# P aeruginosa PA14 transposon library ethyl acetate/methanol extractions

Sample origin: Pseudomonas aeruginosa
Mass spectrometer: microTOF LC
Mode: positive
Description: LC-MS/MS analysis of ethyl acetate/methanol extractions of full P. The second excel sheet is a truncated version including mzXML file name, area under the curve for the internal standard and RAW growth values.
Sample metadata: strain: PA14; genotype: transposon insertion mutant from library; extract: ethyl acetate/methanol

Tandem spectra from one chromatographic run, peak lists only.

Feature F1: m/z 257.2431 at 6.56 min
strong (>30%): 175.061 186.051
medium (5-30%): 146.065 158.055 188.074 189.080 199.060

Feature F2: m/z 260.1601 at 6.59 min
strong (>30%): 260.163
medium (5-30%): 96.091 147.073 172.074 175.060 186.064 188.068 189.079
weak (<5%): 146.058 217.171

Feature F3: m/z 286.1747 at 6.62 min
strong (>30%): 175.064 186.054
medium (5-30%): 146.062 159.069 174.053 176.073 188.069 189.068 202.085 284.299

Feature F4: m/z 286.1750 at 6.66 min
strong (>30%): 175.059 186.055 286.178
medium (5-30%): 146.056 159.066 174.056 188.074 189.078 198.092 202.083

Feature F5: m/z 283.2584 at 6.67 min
strong (>30%): 175.060 186.056 188.065 226.094
medium (5-30%): 158.065 160.075 174.064 202.084 212.073 236.100

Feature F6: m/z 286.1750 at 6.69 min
strong (>30%): 175.059 186.054
medium (5-30%): 146.058 147.065 159.068 176.067 187.059 188.073 200.070 284.288

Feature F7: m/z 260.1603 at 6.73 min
strong (>30%): 175.061 188.072 260.164
medium (5-30%): 104.053 146.057 147.065 159.061 176.058 189.072 258.153

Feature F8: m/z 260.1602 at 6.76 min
strong (>30%): 175.063 260.162
medium (5-30%): 86.100 130.066 147.068 159.067 167.061 187.061 258.169
weak (<5%): 176.069

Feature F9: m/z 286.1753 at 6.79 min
strong (>30%): 175.062 186.052 286.180
medium (5-30%): 146.057 160.076 187.056 188.067 200.064 201.077 284.303

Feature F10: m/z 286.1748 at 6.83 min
strong (>30%): 175.060 186.052
medium (5-30%): 146.062 174.051 187.056 188.071 201.080
weak (<5%): 200.068

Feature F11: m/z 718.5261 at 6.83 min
strong (>30%): 577.518 578.515
medium (5-30%): 83.084 110.101 239.237 282.267 308.295 313.268 381.287 579.530

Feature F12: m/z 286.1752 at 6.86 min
strong (>30%): 175.062 186.054
medium (5-30%): 146.058 147.069 159.067 174.051 176.066 187.059 188.072 202.081

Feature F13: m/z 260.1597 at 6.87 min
strong (>30%): 175.061
medium (5-30%): 115.051 129.059 146.058 147.070 159.061 176.078 188.069 212.101 258.140

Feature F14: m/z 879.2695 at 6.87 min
strong (>30%): 471.102 473.100
medium (5-30%): 116.052 172.113 472.106 474.107
weak (<5%): 471.271

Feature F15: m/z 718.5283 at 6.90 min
strong (>30%): 577.517
medium (5-30%): 83.087 239.240 247.247 265.254 282.277 578.523 579.519
weak (<5%): 240.231 289.212

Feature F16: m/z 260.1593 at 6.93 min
strong (>30%): 175.063
medium (5-30%): 146.058 147.072 158.058 162.049 177.060 186.058 188.065 204.110 258.153

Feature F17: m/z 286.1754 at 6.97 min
strong (>30%): 175.060 186.053 188.069
medium (5-30%): 146.060 158.060 172.074 174.056 200.073 201.077 202.084

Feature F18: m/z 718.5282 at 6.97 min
strong (>30%): 577.519 578.520
medium (5-30%): 239.232 265.251 313.269 339.288 579.521
weak (<5%): 97.104

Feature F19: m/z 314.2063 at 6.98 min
strong (>30%): 175.066 314.206
medium (5-30%): 147.068 154.013 176.065 188.071 196.068 244.130 260.052 301.242

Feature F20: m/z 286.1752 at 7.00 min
strong (>30%): 175.061 186.054 286.179
medium (5-30%): 146.060 147.067 162.060 174.052 187.056 188.069 202.089

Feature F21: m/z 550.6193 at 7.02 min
strong (>30%): 161.020 219.186 222.150 270.186 273.138 286.174 298.339 300.364 449.229 489.417

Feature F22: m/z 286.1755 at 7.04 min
strong (>30%): 175.062 186.053 286.177
medium (5-30%): 146.057 147.070 176.065 187.056 188.072 202.085
weak (<5%): 189.076

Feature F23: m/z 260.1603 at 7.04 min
strong (>30%): 175.060 260.163
medium (5-30%): 147.067 176.067 188.069 258.145
weak (<5%): 148.075 163.048 186.078 200.097

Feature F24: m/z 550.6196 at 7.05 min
strong (>30%): 298.349 381.261
medium (5-30%): 97.100 187.148 272.201 357.222 427.305 488.740 490.390 509.372

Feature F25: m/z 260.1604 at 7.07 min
strong (>30%): 175.062 260.163
medium (5-30%): 146.060 159.070 188.072
weak (<5%): 147.070 172.082 176.064 189.068 190.081

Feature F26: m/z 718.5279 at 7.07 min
strong (>30%): 577.517
medium (5-30%): 239.240 265.254 280.259 282.284 313.281 575.504 576.507 578.522
weak (<5%): 266.254

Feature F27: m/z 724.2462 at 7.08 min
strong (>30%): 683.230 684.237 685.234
medium (5-30%): 415.103 417.107 667.207 669.203 686.229
weak (<5%): 286.183 359.041

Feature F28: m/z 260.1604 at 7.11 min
strong (>30%): 175.062 186.051
medium (5-30%): 130.067 146.063 147.071 158.064 159.064 173.091 176.056 188.071

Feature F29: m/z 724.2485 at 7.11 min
strong (>30%): 683.237 684.241 685.233
medium (5-30%): 279.113 333.044 415.116 667.204 668.209 669.198 686.236

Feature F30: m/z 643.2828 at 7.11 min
strong (>30%): 127.068 191.058 225.057 286.175 295.162 309.133 346.154 433.111 448.042 535.067

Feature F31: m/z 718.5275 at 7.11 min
strong (>30%): 575.501 577.518 578.523
medium (5-30%): 95.083 239.234 265.250 282.271 314.276 339.286 579.522

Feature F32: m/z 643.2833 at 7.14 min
strong (>30%): 643.292
medium (5-30%): 235.048 251.193 260.170 286.176 355.131 512.199 601.426 604.415 641.511

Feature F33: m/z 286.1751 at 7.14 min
strong (>30%): 175.063 186.056
medium (5-30%): 146.062 159.068 174.051 176.067 188.072 189.071 190.080 200.065

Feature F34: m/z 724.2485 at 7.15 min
strong (>30%): 683.235 685.232
medium (5-30%): 333.029 627.171 667.204 669.202 684.236 686.238
weak (<5%): 241.197 399.082

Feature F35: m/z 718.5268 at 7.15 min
strong (>30%): 575.502 577.519 578.530
medium (5-30%): 135.122 239.239 265.257 313.273 339.292 576.504 579.516

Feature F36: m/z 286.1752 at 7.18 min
strong (>30%): 175.062 186.056
medium (5-30%): 146.059 159.071 172.075 174.059 176.059 187.064 188.071 202.082

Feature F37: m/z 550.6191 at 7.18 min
strong (>30%): 298.345 364.245 381.262 441.281 465.300 473.142 510.353 511.314 512.321 548.502

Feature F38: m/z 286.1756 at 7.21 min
strong (>30%): 175.060 186.054 286.179
medium (5-30%): 130.065 146.060 147.065 159.069 188.068 200.073 202.087

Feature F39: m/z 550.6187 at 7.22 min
strong (>30%): 550.626
medium (5-30%): 249.235 253.236 298.347 321.126 364.220 511.288 512.295 546.360 547.452

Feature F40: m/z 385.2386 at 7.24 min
strong (>30%): 160.993 273.120 385.243
medium (5-30%): 102.012 118.973 162.991 274.122 275.115

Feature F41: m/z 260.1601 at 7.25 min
strong (>30%): 175.063 260.163
medium (5-30%): 146.058 147.067 176.063 188.070 258.148
weak (<5%): 130.067 159.065 189.074

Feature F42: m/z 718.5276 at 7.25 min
strong (>30%): 577.514 578.518
medium (5-30%): 242.151 265.251 282.279 288.197 340.289 575.502 576.505 579.513

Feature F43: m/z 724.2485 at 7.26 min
strong (>30%): 683.228 685.218
medium (5-30%): 273.125 288.176 385.242 386.242 579.528 684.232 685.418 721.501

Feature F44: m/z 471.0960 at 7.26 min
strong (>30%): 116.051 172.114 469.380
medium (5-30%): 135.123 165.163 270.196 272.075 368.353 427.310 428.303

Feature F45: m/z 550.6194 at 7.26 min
strong (>30%): 550.627
medium (5-30%): 164.067 298.347 509.310
weak (<5%): 183.150 187.104 195.087 206.018 287.199 381.283

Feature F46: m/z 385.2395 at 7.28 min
strong (>30%): 160.994 273.120 385.244
medium (5-30%): 102.011 118.973 231.097 274.123 275.117

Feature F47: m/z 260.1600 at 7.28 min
strong (>30%): 175.061 260.163
medium (5-30%): 146.055 147.065 176.066 188.070 258.151
weak (<5%): 162.057 186.066 189.073

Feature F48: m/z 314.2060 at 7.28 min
strong (>30%): 175.064 188.072 314.210
medium (5-30%): 146.058 170.057 171.931 186.048 230.125 312.198 312.372

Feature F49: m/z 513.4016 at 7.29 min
strong (>30%): 513.407
medium (5-30%): 107.073 116.050 172.116 258.149 282.188 471.080 497.352 511.298 511.491

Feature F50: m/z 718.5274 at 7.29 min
strong (>30%): 577.514 578.528
medium (5-30%): 123.116 239.238 265.252 282.289 286.181 313.272 575.503 579.534

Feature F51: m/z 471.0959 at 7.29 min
strong (>30%): 172.112 469.384
medium (5-30%): 116.058 286.027
weak (<5%): 208.073 361.197 453.455 456.432

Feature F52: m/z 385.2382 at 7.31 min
strong (>30%): 160.994 273.120
medium (5-30%): 102.010 118.977 274.115 275.115
weak (<5%): 162.995

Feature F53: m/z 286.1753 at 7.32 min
strong (>30%): 175.063 186.055
medium (5-30%): 146.057 147.064 174.052 176.067 187.054 188.070 189.072 202.085

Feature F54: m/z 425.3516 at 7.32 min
strong (>30%): 118.093 149.133 207.100 219.168 237.101 269.224 348.198 410.337 423.180 423.340

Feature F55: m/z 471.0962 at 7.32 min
strong (>30%): 116.054 172.116 469.387
medium (5-30%): 205.087 208.073 256.136 317.210 368.332 413.196 471.097

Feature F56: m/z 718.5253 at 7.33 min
strong (>30%): 575.514 577.516 578.522
medium (5-30%): 149.125 239.232 265.262 282.270 289.194 313.271 579.535

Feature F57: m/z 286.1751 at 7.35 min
strong (>30%): 175.061 186.054 286.179
medium (5-30%): 146.056 174.051 187.059 188.069 200.071 202.082
weak (<5%): 147.070

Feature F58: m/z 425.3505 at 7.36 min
strong (>30%): 423.321 425.354
medium (5-30%): 339.226 341.107 376.312 407.302
weak (<5%): 93.072 222.054

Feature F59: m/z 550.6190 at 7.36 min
strong (>30%): 550.627
medium (5-30%): 199.096 231.218 243.960 298.351 441.466 443.290 510.293 533.974 547.438

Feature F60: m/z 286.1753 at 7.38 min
strong (>30%): 175.060 186.055 286.178
medium (5-30%): 146.061 147.065 176.068 187.055 188.068 200.066 214.090

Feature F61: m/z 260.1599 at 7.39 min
strong (>30%): 175.061 260.162
medium (5-30%): 147.068 159.065 186.056 188.066
weak (<5%): 146.055 162.053 176.062 258.154

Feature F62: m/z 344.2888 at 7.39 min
strong (>30%): 328.260
medium (5-30%): 159.068 188.073 202.111 230.148 231.150 245.176 314.240 329.272 331.297

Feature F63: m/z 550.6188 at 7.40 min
strong (>30%): 550.622
medium (5-30%): 237.138 283.291 296.333 298.347 299.340 309.142 390.376 436.272 489.317

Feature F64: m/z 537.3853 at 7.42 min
strong (>30%): 537.392
medium (5-30%): 363.154 441.222 497.296
weak (<5%): 231.199 258.149 286.174 307.095 495.414 534.343

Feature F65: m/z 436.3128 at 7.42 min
strong (>30%): 436.319
medium (5-30%): 380.261 420.276 421.305 434.375
weak (<5%): 190.072 305.188 351.218 406.265 422.257

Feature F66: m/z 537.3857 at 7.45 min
strong (>30%): 537.392
medium (5-30%): 497.277
weak (<5%): 225.056 363.177 369.210 441.215 498.276 500.205 507.918 514.620

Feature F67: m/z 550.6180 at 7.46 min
strong (>30%): 272.159 286.194 296.311 298.344 509.313
medium (5-30%): 299.943 300.356 313.178 512.295 547.311

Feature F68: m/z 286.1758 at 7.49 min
strong (>30%): 175.060 186.053 286.176
medium (5-30%): 146.057 147.063 177.076 188.068 198.086 200.070 202.087

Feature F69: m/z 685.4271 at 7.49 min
strong (>30%): 685.430
medium (5-30%): 130.161 151.138 260.169 287.165 288.192 402.418 667.496 670.694 682.566

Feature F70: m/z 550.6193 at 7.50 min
strong (>30%): 550.622
medium (5-30%): 187.147 298.338 423.307
weak (<5%): 244.168 279.132 307.177 440.193 482.333 511.400

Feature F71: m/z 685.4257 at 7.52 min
strong (>30%): 685.432
medium (5-30%): 131.071 258.137 288.181 311.297
weak (<5%): 273.200 496.239 537.394 608.363 643.378

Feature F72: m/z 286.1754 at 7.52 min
strong (>30%): 175.060 286.177
medium (5-30%): 146.060 147.065 186.054 187.058 188.067 189.071 198.086 214.081

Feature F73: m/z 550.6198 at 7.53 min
strong (>30%): 298.345 550.621
medium (5-30%): 121.089 129.094 198.071 211.135 349.658 364.193 379.166 497.274

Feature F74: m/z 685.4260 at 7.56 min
strong (>30%): 685.434
weak (<5%): 111.079 173.070 229.167 302.067 362.020 497.274 607.391 683.585 683.768

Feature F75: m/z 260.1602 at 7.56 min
strong (>30%): 175.062 260.164
medium (5-30%): 158.061 176.068 184.074 186.058 187.061 188.068 190.089 258.138

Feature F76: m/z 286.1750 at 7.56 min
strong (>30%): 175.062 186.055 188.069 203.082
medium (5-30%): 170.090 174.056 184.074 202.084 240.142 241.923

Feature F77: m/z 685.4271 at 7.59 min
strong (>30%): 130.053 177.128 441.209 496.256 552.334 553.337 607.395 609.395 617.516 657.691

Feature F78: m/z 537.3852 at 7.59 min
strong (>30%): 537.391
medium (5-30%): 111.114 144.139 172.108 369.201 493.376 496.353 513.295

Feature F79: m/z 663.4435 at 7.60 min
strong (>30%): 383.133 439.197 495.266 496.268 551.328 552.335 607.386
medium (5-30%): 327.074 384.169 440.205

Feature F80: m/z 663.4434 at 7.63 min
strong (>30%): 383.138 439.200 495.267 496.269 551.330 607.390
medium (5-30%): 327.084 384.141 440.198 552.331

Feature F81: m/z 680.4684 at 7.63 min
strong (>30%): 439.206 495.272 551.326 607.393 608.391 663.460
medium (5-30%): 383.143 496.274 552.332 553.324

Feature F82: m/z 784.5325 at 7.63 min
strong (>30%): 122.098
medium (5-30%): 123.097 124.089 495.272 551.324

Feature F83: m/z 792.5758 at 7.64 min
strong (>30%): 129.102 130.159
medium (5-30%): 123.091 131.165 198.954 255.026 685.434
weak (<5%): 132.104 439.183 686.444

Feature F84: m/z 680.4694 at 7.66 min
strong (>30%): 439.204 495.267 496.266 551.332 552.336 607.393 608.401
medium (5-30%): 383.142 663.460 664.447

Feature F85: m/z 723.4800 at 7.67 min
strong (>30%): 685.440
medium (5-30%): 439.200 495.264 607.396 686.443
weak (<5%): 551.330

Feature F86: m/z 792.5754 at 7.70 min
strong (>30%): 129.102 130.158
medium (5-30%): 73.041 130.102 131.159 495.247

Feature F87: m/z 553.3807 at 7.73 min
strong (>30%): 313.179
medium (5-30%): 298.342 314.187 550.622 551.627
weak (<5%): 263.192

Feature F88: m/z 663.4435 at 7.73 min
strong (>30%): 439.197 495.262 551.326 552.329
medium (5-30%): 307.106 327.085 383.135 496.267 607.398 608.385

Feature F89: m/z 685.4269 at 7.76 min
strong (>30%): 685.433
weak (<5%): 440.210 441.201 495.323 497.275 552.328 553.326 608.376 609.388 683.418

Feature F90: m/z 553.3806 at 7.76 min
strong (>30%): 313.177 550.630
medium (5-30%): 256.236 263.203 298.345 299.345 314.184 315.174 551.349 551.619

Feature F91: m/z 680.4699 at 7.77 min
strong (>30%): 439.201 495.256 496.270 551.328 607.387 608.385
medium (5-30%): 383.133 440.196 552.327 663.454

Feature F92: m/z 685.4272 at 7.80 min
strong (>30%): 685.432
weak (<5%): 255.166 440.200 496.260 497.265 553.317 555.334 597.612 665.446 683.317

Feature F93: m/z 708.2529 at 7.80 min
strong (>30%): 667.232 669.233
medium (5-30%): 299.022 333.034 383.076 433.110 551.320 651.207 668.233 670.234

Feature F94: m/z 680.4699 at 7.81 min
strong (>30%): 439.196 495.259 551.325 607.379 608.389
medium (5-30%): 383.133 496.263 552.327 609.387 664.450

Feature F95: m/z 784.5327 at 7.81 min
strong (>30%): 122.097
medium (5-30%): 123.095 124.091 439.205 495.252 551.327
weak (<5%): 227.184 283.269

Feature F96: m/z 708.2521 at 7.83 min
strong (>30%): 667.239 668.238 669.225
medium (5-30%): 333.046 433.117 495.271 653.190 670.231 685.236 706.505

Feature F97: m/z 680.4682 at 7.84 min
strong (>30%): 439.202 495.264 551.329 552.326 607.382
medium (5-30%): 440.201 496.277 608.398 663.465 664.466

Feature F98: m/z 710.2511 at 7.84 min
strong (>30%): 667.233 668.239 669.229
medium (5-30%): 317.041 417.103 495.263 651.190 663.461 671.218 685.238

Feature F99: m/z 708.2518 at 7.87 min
strong (>30%): 496.260 667.232 668.241 669.235
medium (5-30%): 321.158 333.050 439.196 495.251 607.385 685.251

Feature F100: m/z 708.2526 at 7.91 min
strong (>30%): 667.232 669.240
medium (5-30%): 383.091 421.096 439.229 495.267 551.318 552.330 668.238 670.239
